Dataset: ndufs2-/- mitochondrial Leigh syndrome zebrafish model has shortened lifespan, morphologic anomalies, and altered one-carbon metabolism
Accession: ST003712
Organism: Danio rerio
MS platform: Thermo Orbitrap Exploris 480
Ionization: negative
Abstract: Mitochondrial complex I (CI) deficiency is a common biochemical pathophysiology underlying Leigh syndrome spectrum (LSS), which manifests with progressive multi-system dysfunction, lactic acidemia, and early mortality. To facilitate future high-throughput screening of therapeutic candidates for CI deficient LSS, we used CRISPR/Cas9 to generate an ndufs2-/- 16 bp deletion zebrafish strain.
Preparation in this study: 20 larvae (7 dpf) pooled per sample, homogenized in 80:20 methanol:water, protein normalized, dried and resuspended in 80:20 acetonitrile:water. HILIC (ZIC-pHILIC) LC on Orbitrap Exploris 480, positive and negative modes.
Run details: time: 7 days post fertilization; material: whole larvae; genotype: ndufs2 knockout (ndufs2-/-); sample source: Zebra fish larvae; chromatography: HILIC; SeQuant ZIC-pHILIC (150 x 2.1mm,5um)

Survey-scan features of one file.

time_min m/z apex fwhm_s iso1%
12.38 320.063 2.0e8 13 0
12.38 358.019 2.5e6 20 12
12.40 89.025 3.3e6 39 -
12.45 128.036 4.1e6 31 -
12.45 112.052 2.8e6 29 -
12.47 191.020 2.1e7 9 -
12.52 145.099 4.1e6 6 -
12.54 165.020 3.5e6 67 8
12.57 194.906 3.0e6 17 -
12.59 128.011 3.2e6 10 4
12.62 145.099 3.1e7 6 0
12.64 203.057 4.9e6 36 -
12.66 145.099 4.0e7 10 0
12.66 128.011 3.1e6 23 4
12.66 146.102 2.7e6 13 3
12.81 191.020 5.0e6 20 -
12.90 203.057 3.7e6 13 -
12.98 194.906 3.5e6 24 -
13.07 255.234 1.1e7 22 17
13.07 173.105 5.0e6 7 -
13.09 128.011 2.8e6 22 -
13.12 172.958 3.0e6 76 -
13.19 173.105 6.2e6 16 7
13.26 194.906 2.7e6 42 -
13.29 255.234 9.9e6 9 18
13.36 128.011 2.8e6 19 -
13.36 194.906 2.5e6 11 -
13.36 128.036 2.4e6 9 -
13.38 203.057 3.6e6 67 -
13.55 128.011 2.8e6 9 -
13.62 89.025 2.7e6 32 -
13.72 165.020 2.7e6 20 -
13.79 128.010 2.6e6 10 -
13.86 89.025 2.6e6 9 -
13.88 255.234 1.0e7 32 16
13.91 283.265 9.7e6 53 -
13.96 255.233 9.6e6 9 -
14.00 165.020 2.5e6 27 -
14.10 89.025 2.5e6 22 -
14.15 194.906 2.4e6 37 -
14.29 128.010 2.5e6 10 -
14.31 89.025 2.7e6 10 -
14.39 89.025 2.3e6 9 -
14.43 283.265 9.1e6 7 -
14.43 179.015 2.5e6 7 -
